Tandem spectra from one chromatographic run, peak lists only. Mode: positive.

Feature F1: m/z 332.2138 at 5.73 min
{121.0980, 230}
{161.1371, 183}
{187.1134, 399}
{187.1515, 32}
{188.1131, 179}
{199.1092, 124}
{203.0331, 121}
{208.7994, 171}
{209.1323, 258}
{226.1356, 226}
{237.1327, 208}
{245.0980, 131}
{256.1920, 136}
{259.2030, 131}
{262.0972, 186}
{272.2061, 161}
{287.1953, 191}
{298.3001, 174}
{302.0284, 35}
{303.8652, 72}
{315.1339, 134}
{315.1947, 999}
{316.2083, 166}
{323.6763, 179}
{330.1843, 109}

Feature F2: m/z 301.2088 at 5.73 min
{91.0524, 301}
{104.0721, 160}
{109.0299, 213}
{113.0710, 204}
{123.1161, 238}
{131.0862, 148}
{133.1051, 213}
{159.1149, 324}
{173.0982, 201}
{179.1096, 497}
{193.1294, 162}
{201.1657, 416}
{205.1180, 171}
{212.2340, 308}
{215.1848, 176}
{221.1508, 176}
{231.1502, 210}
{240.2327, 197}
{247.1634, 160}
{257.1867, 176}
{257.2274, 999}
{281.2189, 171}
{281.2470, 178}
{281.2771, 245}
{282.2327, 252}
{283.1762, 183}
{285.1253, 153}
{285.2247, 345}

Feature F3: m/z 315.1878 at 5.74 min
{113.0577, 144}
{125.0644, 109}
{135.1194, 81}
{145.0994, 80}
{163.0738, 87}
{167.1744, 113}
{171.0817, 113}
{185.1347, 166}
{187.1103, 999}
{199.1114, 184}
{211.1393, 95}
{213.1315, 80}
{214.1278, 116}
{215.1515, 78}
{226.1382, 115}
{227.1407, 97}
{228.1409, 100}
{241.2078, 96}
{243.2082, 83}
{252.0206, 98}
{254.2063, 87}
{269.2208, 106}
{271.1964, 115}
{271.2166, 81}
{277.2166, 83}
{281.1974, 96}
{299.1932, 148}
{313.2140, 78}

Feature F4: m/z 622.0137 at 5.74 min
{86.1018, 551}
{89.0569, 733}
{102.0714, 999}
{110.0315, 654}
{131.0687, 563}
{161.1190, 811}
{208.9599, 533}
{210.9134, 442}
{213.1524, 557}
{228.9118, 926}
{235.1113, 448}
{246.0569, 484}
{271.2087, 521}
{271.9479, 545}
{290.9179, 491}
{301.1409, 466}
{309.9465, 448}
{319.2336, 829}
{455.9784, 502}
{469.3325, 672}
{475.9712, 636}
{476.6741, 533}
{479.9938, 448}
{480.3120, 569}
{540.0062, 684}
{569.1229, 569}
{619.4147, 811}
{620.3346, 612}

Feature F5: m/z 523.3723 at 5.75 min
{99.0771, 165}
{133.0883, 263}
{147.0987, 185}
{157.1211, 999}
{163.0713, 171}
{168.1093, 221}
{177.1161, 201}
{179.1021, 171}
{204.0702, 201}
{211.1292, 146}
{215.1667, 229}
{228.0924, 180}
{239.1264, 161}
{257.2241, 181}
{271.3231, 174}
{274.2117, 231}
{317.1954, 158}
{320.2572, 355}
{365.1890, 158}
{420.1554, 161}
{444.1000, 155}
{445.3667, 148}
{485.3307, 155}
{503.2955, 168}
{507.3359, 165}
{520.3657, 209}
{521.3748, 158}
{521.6414, 146}

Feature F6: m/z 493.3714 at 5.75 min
{101.0630, 166}
{133.0817, 128}
{160.1323, 136}
{174.0984, 153}
{181.1246, 151}
{191.1434, 153}
{201.0839, 145}
{212.2396, 393}
{213.2447, 213}
{253.1947, 132}
{255.2424, 929}
{256.2466, 320}
{273.2219, 151}
{291.1949, 159}
{308.6918, 163}
{309.2346, 120}
{339.1937, 120}
{410.1259, 138}
{427.1486, 124}
{430.1572, 153}
{447.3300, 143}
{450.3834, 999}
{451.3802, 227}
{455.3282, 169}
{459.3183, 130}
{460.3224, 269}
{473.0312, 178}
{490.3100, 236}

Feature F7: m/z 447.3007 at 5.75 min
{111.1111, 255}
{135.1146, 208}
{161.1131, 228}
{175.1064, 276}
{177.1073, 240}
{180.9932, 270}
{185.0500, 317}
{186.9240, 187}
{187.1466, 169}
{193.1541, 213}
{203.1625, 285}
{212.2315, 474}
{213.2426, 296}
{255.2542, 308}
{257.1854, 208}
{291.1326, 228}
{341.2031, 228}
{387.1873, 311}
{393.2764, 208}
{406.3467, 999}
{411.2945, 237}
{412.2688, 222}
{426.1353, 216}
{429.3098, 169}
{432.1547, 184}
{444.2481, 240}
{445.2657, 394}
{445.3117, 433}

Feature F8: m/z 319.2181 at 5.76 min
{109.1055, 88}
{129.0919, 69}
{133.0978, 133}
{147.1185, 173}
{171.1160, 135}
{187.1100, 50}
{190.1691, 60}
{191.1411, 187}
{193.1224, 113}
{199.1554, 156}
{203.1399, 126}
{216.1465, 52}
{229.1964, 161}
{231.2103, 93}
{246.2272, 67}
{253.2115, 59}
{255.2079, 393}
{256.2164, 90}
{273.2215, 999}
{274.2246, 112}
{275.2016, 59}
{283.1984, 66}
{299.2048, 91}
{300.2076, 52}
{301.2172, 279}
{303.1930, 67}
{303.2322, 101}
{317.2119, 212}

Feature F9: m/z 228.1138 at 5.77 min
{98.9680, 999}
{145.9322, 521}
{174.0998, 689}
{181.1477, 150}
{191.0823, 681}
{211.0821, 415}

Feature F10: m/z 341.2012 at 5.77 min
{156.1429, 315}
{228.1235, 594}
{256.0790, 774}
{262.1955, 792}
{265.0645, 639}
{265.8808, 432}
{267.1227, 108}
{287.1797, 450}
{298.8436, 378}
{301.2091, 486}
{303.1447, 612}
{303.1818, 423}
{325.2117, 999}
{339.1335, 324}
{339.1872, 981}
{339.2477, 468}

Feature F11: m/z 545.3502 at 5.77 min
{122.0665, 211}
{131.0715, 234}
{133.0841, 217}
{147.1053, 228}
{151.1100, 263}
{159.1337, 203}
{177.1081, 422}
{181.1543, 234}
{206.1489, 205}
{211.1006, 325}
{219.1041, 203}
{219.1458, 240}
{228.1213, 999}
{258.2739, 237}
{291.2096, 251}
{319.1786, 354}
{339.1946, 323}
{362.2332, 266}
{387.2439, 251}
{395.3735, 223}
{429.2652, 263}
{447.2966, 211}
{449.2069, 205}
{503.3161, 360}
{507.4861, 257}
{527.6015, 228}
{541.3052, 283}
{543.1772, 217}

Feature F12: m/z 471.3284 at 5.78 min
{101.0572, 293}
{127.1077, 557}
{133.0836, 338}
{188.1116, 328}
{188.1299, 348}
{217.1922, 572}
{228.1195, 338}
{228.2052, 338}
{233.1283, 373}
{247.0457, 268}
{249.1308, 408}
{286.1595, 318}
{287.1124, 323}
{287.2119, 398}
{324.2991, 318}
{340.2113, 383}
{355.1648, 278}
{417.2883, 298}
{423.2725, 587}
{427.1697, 368}
{428.3317, 999}
{433.2641, 368}
{433.3085, 303}
{433.3531, 522}
{452.2253, 323}
{453.2914, 388}
{455.2986, 333}
{469.2975, 403}

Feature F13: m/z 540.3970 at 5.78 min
{99.0827, 276}
{117.0897, 310}
{141.1642, 302}
{147.0961, 352}
{157.1205, 440}
{175.1354, 341}
{177.1113, 919}
{179.0830, 291}
{203.1378, 295}
{207.1228, 299}
{228.1192, 999}
{231.1333, 398}
{233.1681, 387}
{251.1790, 276}
{271.2102, 314}
{273.1272, 410}
{286.7057, 383}
{326.3079, 280}
{337.1855, 394}
{359.1804, 314}
{370.7183, 306}
{386.4777, 280}
{447.2588, 344}
{537.2962, 299}
{538.2438, 429}
{538.3218, 490}
{538.4140, 452}
{540.4007, 494}

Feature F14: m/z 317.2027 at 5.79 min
{97.0641, 68}
{121.1009, 68}
{133.0996, 100}
{145.1004, 225}
{149.0972, 262}
{151.1143, 86}
{157.1031, 128}
{159.1141, 77}
{161.1346, 89}
{189.1289, 68}
{197.1321, 81}
{211.1486, 155}
{215.1473, 138}
{216.1809, 80}
{229.1976, 68}
{243.1369, 89}
{243.2095, 219}
{253.1950, 877}
{254.2014, 193}
{255.2119, 243}
{271.2058, 999}
{272.2113, 132}
{273.2238, 529}
{289.2129, 106}
{299.2015, 759}
{300.2054, 123}
{301.2163, 217}
{315.1954, 109}

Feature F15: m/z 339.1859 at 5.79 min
{91.0579, 569}
{131.0717, 805}
{149.1311, 999}
{152.0555, 506}
{171.0840, 569}
{174.8831, 333}
{193.0546, 513}
{200.1588, 846}
{219.1774, 312}
{233.2024, 375}
{247.2031, 485}
{268.1451, 333}
{272.1357, 485}
{313.3189, 354}
{319.2292, 479}
{321.1836, 520}
{336.8810, 340}
{337.1674, 437}
{337.2352, 277}
{337.6719, 97}

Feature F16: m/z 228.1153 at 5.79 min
{112.9894, 525}
{121.0972, 359}
{177.0595, 999}
{211.1320, 539}
{217.1288, 460}

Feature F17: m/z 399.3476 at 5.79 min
{80.9466, 25}
{99.0608, 17}
{133.0877, 21}
{173.0916, 14}
{177.1155, 40}
{195.0879, 29}
{211.1795, 26}
{211.2085, 41}
{219.2119, 25}
{262.1021, 37}
{281.2444, 135}
{282.2535, 17}
{294.2759, 22}
{295.7390, 11}
{296.2941, 999}
{296.3364, 59}
{297.0753, 36}
{297.2971, 200}
{298.3027, 21}
{311.0569, 27}
{313.1599, 21}
{339.1934, 34}
{341.2070, 50}
{363.1808, 18}
{380.2224, 30}
{381.2309, 27}
{397.2654, 31}
{397.3288, 48}

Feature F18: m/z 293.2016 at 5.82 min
{85.0646, 310}
{137.1008, 431}
{144.0907, 211}
{231.2057, 306}
{249.2245, 280}
{265.2245, 267}
{271.1530, 297}
{272.1005, 280}
{275.1999, 551}
{275.8158, 138}
{276.2018, 543}
{276.9958, 90}
{291.1956, 999}

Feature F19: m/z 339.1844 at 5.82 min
{183.1168, 630}
{217.2022, 664}
{244.2064, 277}
{257.2009, 411}
{266.1447, 353}
{274.2179, 512}
{281.1512, 344}
{291.2259, 856}
{297.1837, 655}
{300.1992, 478}
{302.2176, 999}
{303.2264, 445}
{309.0952, 705}
{319.2840, 478}
{320.2487, 655}
{321.2776, 370}
{323.2051, 831}
{335.9149, 227}
{337.2357, 537}

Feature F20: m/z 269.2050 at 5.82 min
{95.0855, 227}
{97.1031, 166}
{99.0782, 209}
{109.0955, 169}
{166.1303, 178}
{169.1220, 199}
{179.1376, 124}
{191.1279, 155}
{193.0487, 192}
{205.1961, 225}
{223.2049, 999}
{224.2045, 157}
{227.1610, 188}
{229.2191, 185}
{233.1885, 129}
{235.1462, 98}
{235.2086, 366}
{242.0840, 195}
{251.2028, 312}
{267.1603, 188}
{269.2067, 160}

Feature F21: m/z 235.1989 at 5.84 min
{100.9879, 247}
{121.0968, 30}
{133.1328, 300}
{135.1105, 152}
{137.1315, 122}
{187.1540, 145}
{189.1687, 270}
{200.0050, 125}
{216.1474, 170}
{217.1989, 524}
{218.1973, 202}
{235.2009, 999}

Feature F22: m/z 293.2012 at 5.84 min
{107.0822, 381}
{135.1145, 418}
{153.0954, 407}
{169.1601, 391}
{183.1711, 238}
{201.1499, 396}
{229.1913, 407}
{231.1119, 354}
{231.2896, 90}
{235.0988, 365}
{257.1187, 259}
{257.1921, 349}
{257.2139, 497}
{273.2115, 90}
{275.1949, 735}
{275.2192, 402}
{275.2664, 344}
{276.1982, 418}
{276.2715, 455}
{280.1758, 460}
{291.1919, 999}

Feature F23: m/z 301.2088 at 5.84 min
{107.0888, 280}
{136.1261, 362}
{139.1107, 194}
{141.0880, 218}
{145.1007, 233}
{147.1166, 893}
{148.1169, 271}
{165.1257, 206}
{189.1234, 301}
{190.1691, 192}
{193.1244, 268}
{199.1526, 536}
{201.1322, 251}
{213.1603, 206}
{217.1316, 32}
{222.1643, 62}
{231.0875, 203}
{231.1421, 242}
{237.1673, 171}
{240.2336, 631}
{255.2062, 999}
{256.2064, 130}
{281.2525, 203}
{282.2859, 192}
{283.2032, 159}
{283.2930, 35}
{299.1989, 221}

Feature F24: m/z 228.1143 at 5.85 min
{91.0520, 97}
{111.9837, 123}
{122.0889, 195}
{139.1109, 105}
{139.9770, 160}
{141.9574, 42}
{145.1030, 145}
{183.1715, 67}
{185.1307, 142}
{186.9571, 107}
{191.1943, 108}
{211.1271, 115}
{228.1161, 999}

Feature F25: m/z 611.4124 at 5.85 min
{133.0851, 145}
{177.1098, 115}
{179.1848, 106}
{193.0603, 128}
{213.1638, 109}
{223.1864, 117}
{243.0319, 109}
{244.1500, 106}
{290.2538, 102}
{291.1894, 178}
{293.2086, 999}
{293.2593, 106}
{294.2093, 194}
{295.2309, 196}
{319.2242, 327}
{320.2341, 151}
{321.2554, 121}
{335.1614, 128}
{341.2041, 669}
{342.1895, 119}
{342.2070, 142}
{360.2289, 103}
{424.1288, 120}
{441.2719, 109}
{515.2894, 113}
{530.0476, 124}
{587.6302, 115}
{609.3629, 190}

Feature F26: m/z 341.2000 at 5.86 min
{109.0688, 654}
{114.1008, 382}
{159.1210, 500}
{175.0927, 360}
{203.0670, 456}
{245.2024, 507}
{273.2261, 426}
{275.1508, 588}
{297.2179, 485}
{305.1367, 580}
{321.2366, 573}
{323.2040, 367}
{323.2748, 235}
{324.2471, 573}
{327.1093, 485}
{339.3550, 999}

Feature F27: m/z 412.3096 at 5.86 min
{91.0570, 419}
{127.0717, 415}
{129.0475, 316}
{151.1091, 229}
{191.1396, 203}
{226.1012, 238}
{262.0878, 229}
{265.2148, 260}
{292.0988, 355}
{300.1971, 242}
{301.2001, 208}
{319.1071, 329}
{320.2587, 999}
{321.2549, 234}
{323.1826, 260}
{370.1447, 143}
{371.0193, 333}
{378.2048, 277}
{389.1360, 182}
{394.2036, 247}
{395.2894, 190}
{410.2946, 614}

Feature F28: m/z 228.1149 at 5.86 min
{100.9658, 222}
{174.9790, 999}

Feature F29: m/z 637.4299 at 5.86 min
{109.1008, 60}
{131.1043, 111}
{147.1048, 65}
{221.1419, 81}
{228.1909, 57}
{240.2293, 59}
{268.1306, 60}
{303.1116, 76}
{309.0957, 74}
{315.1964, 69}
{319.2273, 999}
{320.2294, 406}
{321.2283, 118}
{335.1698, 103}
{339.1884, 64}
{371.2325, 70}
{396.1798, 67}
{552.3413, 65}
{570.8464, 74}
{576.3700, 67}
{592.8105, 59}
{593.3870, 59}
{613.3262, 61}
{620.8787, 67}
{621.8754, 79}
{635.3372, 145}
{635.3718, 215}
{635.4328, 387}

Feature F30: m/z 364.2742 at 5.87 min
{185.1028, 136}
{187.0858, 231}
{219.1317, 210}
{235.1676, 203}
{253.2145, 167}
{254.2380, 134}
{256.1736, 141}
{281.2106, 179}
{297.0988, 160}
{319.2286, 999}
{320.2192, 174}
{321.2395, 138}
{345.1921, 150}
{360.2520, 134}
{362.2666, 210}

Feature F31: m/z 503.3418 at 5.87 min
{145.1002, 420}
{159.1370, 586}
{175.1562, 505}
{187.1412, 432}
{189.1602, 374}
{191.1490, 497}
{203.1752, 366}
{232.1294, 336}
{247.1997, 320}
{293.1385, 424}
{295.2121, 351}
{310.2291, 370}
{310.2432, 339}
{354.2272, 339}
{373.3323, 347}
{395.3065, 347}
{409.3144, 648}
{413.3067, 447}
{419.1984, 409}
{420.3381, 336}
{423.6645, 382}
{437.3053, 328}
{448.0223, 332}
{455.3251, 332}
{458.1660, 316}
{484.3321, 316}
{501.2552, 444}
{501.3083, 999}

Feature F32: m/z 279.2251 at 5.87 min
{95.0779, 840}
{149.0392, 448}
{151.1117, 999}
{151.1493, 672}
{157.0549, 644}
{161.1221, 775}
{167.0855, 868}
{275.1506, 495}

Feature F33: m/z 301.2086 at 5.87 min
{99.0468, 117}
{105.0701, 184}
{107.0764, 159}
{123.1165, 205}
{125.1330, 130}
{135.1190, 117}
{147.1048, 122}
{149.1353, 118}
{167.0956, 154}
{171.1250, 174}
{173.1273, 112}
{177.1305, 122}
{179.1047, 357}
{189.9824, 171}
{193.1247, 999}
{193.1526, 135}
{201.1663, 123}
{212.2384, 135}
{219.1370, 213}
{240.2139, 155}
{242.1178, 159}
{245.1679, 125}
{255.2110, 201}
{257.2254, 411}
{265.1943, 140}
{283.2021, 181}
{284.2021, 147}
{285.2267, 132}

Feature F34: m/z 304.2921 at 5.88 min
{91.0540, 263}
{109.1010, 389}
{123.1119, 180}
{125.1325, 142}
{133.1035, 91}
{146.0611, 80}
{151.1158, 102}
{159.0785, 82}
{160.0826, 80}
{163.1482, 88}
{165.1283, 143}
{173.1408, 133}
{174.1391, 103}
{179.1104, 512}
{193.1217, 774}
{201.1602, 284}
{205.1192, 249}
{212.2382, 999}
{213.2439, 144}
{225.1658, 88}
{247.1643, 101}
{256.2211, 98}
{257.2239, 793}
{258.2272, 223}
{268.2177, 92}
{269.2226, 87}
{275.2376, 109}
{285.2198, 117}

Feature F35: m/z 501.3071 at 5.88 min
{137.0996, 140}
{161.1338, 211}
{165.0951, 126}
{174.1450, 118}
{177.1652, 190}
{178.1341, 134}
{179.1437, 184}
{187.1466, 524}
{189.1680, 132}
{193.1513, 166}
{209.1617, 123}
{221.1495, 190}
{247.1697, 145}
{339.0925, 119}
{349.2899, 251}
{391.2908, 152}
{395.3058, 215}
{409.3077, 999}
{413.3046, 247}
{419.3041, 180}
{437.3008, 168}
{455.3198, 410}
{465.2977, 193}
{482.3804, 175}
{483.3240, 170}
{484.3161, 186}
{498.4012, 266}
{499.2891, 122}

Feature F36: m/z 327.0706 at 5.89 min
{131.0857, 456}
{153.0697, 671}
{154.0731, 402}
{171.0754, 583}
{181.0779, 704}
{203.1065, 375}
{215.0253, 396}
{227.1793, 516}
{228.0927, 791}
{229.0964, 999}
{233.0367, 422}
{236.1222, 369}
{241.0846, 322}
{243.1695, 261}
{251.0486, 979}
{263.1603, 342}
{283.1974, 322}
{285.1415, 362}
{292.0768, 590}
{325.1649, 275}
{325.2188, 389}
{325.3247, 919}

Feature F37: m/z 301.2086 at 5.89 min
{107.0844, 107}
{109.1007, 218}
{123.0796, 126}
{123.1109, 160}
{131.0865, 299}
{133.0977, 207}
{135.1153, 106}
{147.1202, 312}
{157.0989, 200}
{159.1139, 179}
{173.1322, 428}
{178.0190, 173}
{179.1049, 295}
{187.1488, 282}
{193.1198, 982}
{200.1512, 132}
{201.1651, 501}
{205.1229, 414}
{219.1439, 223}
{227.1758, 149}
{241.1571, 102}
{243.0513, 105}
{245.1497, 135}
{247.1818, 252}
{255.2120, 548}
{257.2271, 999}
{283.2067, 187}
{285.2209, 162}

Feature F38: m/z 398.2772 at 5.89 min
{167.0609, 831}
{209.1509, 602}
{223.0291, 633}
{227.1760, 587}
{237.1083, 496}
{241.0313, 404}
{252.1169, 480}
{264.0841, 824}
{296.1509, 412}
{297.1753, 633}
{300.1180, 992}
{336.2933, 297}
{349.6998, 831}
{351.1936, 595}
{357.1429, 564}
{359.1054, 511}
{363.2632, 549}
{379.3189, 999}
{380.3202, 778}
{395.1827, 610}
{395.2693, 656}
{396.2746, 717}
{396.3054, 641}
{396.3877, 404}

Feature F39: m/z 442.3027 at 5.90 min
{89.0578, 569}
{95.0843, 576}
{97.0644, 540}
{120.1037, 518}
{125.0927, 489}
{137.0959, 707}
{145.1057, 773}
{160.1229, 584}
{175.1549, 722}
{188.1289, 934}
{189.1683, 715}
{205.1548, 525}
{215.1323, 496}
{219.1765, 503}
{228.9966, 540}
{285.0958, 481}
{301.2572, 510}
{361.1881, 999}
{376.1121, 678}
{385.2449, 503}
{394.7306, 569}
{396.2154, 518}
{416.3576, 642}
{422.3353, 642}
{423.3719, 576}
{424.3802, 525}
{437.2335, 591}
{440.3106, 591}

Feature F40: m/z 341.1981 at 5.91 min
{104.0483, 267}
{125.0259, 295}
{195.0573, 203}
{213.1811, 231}
{251.1941, 215}
{263.2525, 163}
{270.2423, 374}
{279.1002, 191}
{285.1179, 271}
{289.2173, 374}
{321.1136, 279}
{321.2457, 478}
{323.1971, 999}
{339.1950, 382}
{339.2287, 199}

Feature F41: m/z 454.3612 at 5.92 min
{95.0906, 219}
{125.0969, 187}
{137.1274, 211}
{147.0983, 215}
{167.1074, 177}
{171.1808, 187}
{177.1612, 249}
{215.1799, 354}
{221.1845, 379}
{247.1684, 219}
{249.1977, 164}
{255.2066, 162}
{257.2279, 211}
{262.1915, 173}
{271.2028, 234}
{305.0580, 194}
{314.2590, 162}
{331.2850, 200}
{341.2123, 222}
{356.2328, 243}
{409.3078, 202}
{409.3496, 600}
{412.3038, 320}
{413.1735, 288}
{425.3381, 279}
{437.2386, 283}
{437.3493, 999}
{438.3472, 200}

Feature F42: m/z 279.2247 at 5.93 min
{79.0503, 203}
{81.0693, 253}
{95.0828, 872}
{107.0843, 287}
{109.1004, 999}
{119.0845, 215}
{123.1148, 980}
{135.1170, 368}
{137.0959, 171}
{137.1329, 632}
{139.1155, 255}
{149.1326, 367}
{151.1154, 389}
{151.1468, 424}
{161.1324, 317}
{165.1609, 158}
{173.1263, 199}
{179.1437, 198}
{179.1791, 177}
{183.1312, 190}
{195.1361, 188}
{205.1646, 175}
{209.1465, 179}
{210.2041, 224}
{223.1747, 368}
{224.1651, 190}
{243.2151, 483}
{261.2188, 918}

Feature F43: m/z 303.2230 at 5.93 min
{91.0526, 568}
{107.0895, 157}
{109.1004, 112}
{110.1040, 184}
{119.0877, 153}
{121.1031, 150}
{123.1167, 517}
{135.1148, 191}
{146.1010, 188}
{149.1341, 131}
{161.1290, 136}
{166.8853, 200}
{168.1115, 143}
{172.9496, 189}
{175.1594, 179}
{185.0150, 140}
{193.1279, 234}
{194.1132, 170}
{201.1619, 309}
{212.2373, 999}
{219.1748, 116}
{231.1779, 164}
{233.1533, 182}
{247.1499, 130}
{256.2103, 150}
{257.2240, 806}
{285.2239, 288}
{301.2174, 368}

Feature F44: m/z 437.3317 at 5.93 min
{89.0584, 675}
{133.0852, 766}
{140.0683, 408}
{148.1133, 337}
{159.0986, 329}
{161.1488, 445}
{175.1433, 391}
{191.1439, 304}
{203.1840, 400}
{204.1825, 358}
{215.1825, 396}
{219.1230, 408}
{229.2206, 691}
{261.1365, 333}
{283.2383, 358}
{317.1849, 429}
{317.7644, 470}
{319.2254, 841}
{329.1855, 525}
{357.1130, 400}
{369.1324, 337}
{371.1409, 404}
{391.3423, 454}
{393.3125, 491}
{412.1622, 416}
{423.3281, 999}
{423.3608, 466}
{435.2886, 420}

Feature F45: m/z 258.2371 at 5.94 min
{120.0039, 366}
{183.1790, 484}
{198.1907, 335}
{230.2469, 999}
{240.2293, 738}
{240.2631, 347}

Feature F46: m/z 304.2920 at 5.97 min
{91.0528, 115}
{107.0851, 110}
{133.1024, 151}
{136.1061, 87}
{147.1135, 90}
{159.1238, 82}
{193.1217, 110}
{207.1329, 86}
{212.2330, 742}
{213.2401, 155}
{215.1745, 63}
{240.2324, 999}
{241.2313, 313}
{242.2394, 79}
{257.2260, 442}
{258.2214, 100}
{259.2418, 134}
{271.0325, 68}
{274.2761, 322}
{275.2764, 81}
{277.0921, 158}
{284.2115, 70}
{285.2769, 96}
{287.2067, 69}
{287.2327, 78}
{288.2115, 75}
{302.2720, 274}
{302.6892, 110}

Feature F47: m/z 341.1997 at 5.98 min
{179.1075, 752}
{277.1782, 613}
{279.3009, 158}
{279.8118, 386}
{293.0919, 257}
{296.2994, 999}
{321.2357, 534}

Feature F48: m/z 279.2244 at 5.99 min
{95.0864, 999}
{96.0870, 526}
{108.0865, 540}
{109.1021, 736}
{123.1149, 405}
{131.0802, 607}
{137.1310, 972}
{143.1136, 553}
{145.1031, 472}
{149.1338, 392}
{151.1438, 688}
{157.1008, 344}
{163.1454, 405}
{175.1341, 533}
{177.1400, 635}
{187.1473, 533}
{189.0425, 331}
{191.1365, 574}
{197.9612, 574}
{233.0764, 324}
{238.0492, 493}
{241.2309, 324}
{259.1617, 709}
{263.1929, 412}
{277.0731, 493}

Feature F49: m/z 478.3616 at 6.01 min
{212.2351, 36}
{213.2374, 11}
{240.2315, 999}
{241.2363, 122}
{284.2644, 16}
{434.3449, 40}
{435.3664, 10}
{450.3761, 34}
{451.3797, 15}
{460.3575, 10}

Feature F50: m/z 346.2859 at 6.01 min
{212.2401, 48}
{240.2316, 999}
{241.2340, 165}
{318.2980, 68}
{319.3091, 18}

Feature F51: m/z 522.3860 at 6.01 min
{89.0675, 11}
{133.0842, 11}
{188.1019, 10}
{212.2339, 28}
{213.2426, 11}
{240.2316, 999}
{241.2341, 170}
{242.2341, 21}
{251.0986, 11}
{284.2553, 11}
{328.2808, 19}
{478.3747, 174}
{479.3733, 63}
{494.4041, 37}
{495.3990, 11}
{520.3259, 21}

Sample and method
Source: Homo sapiens
Instrument: maXis
Preparation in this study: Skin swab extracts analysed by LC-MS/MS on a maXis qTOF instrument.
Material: skin swab extract
Study: skin swabs
MassIVE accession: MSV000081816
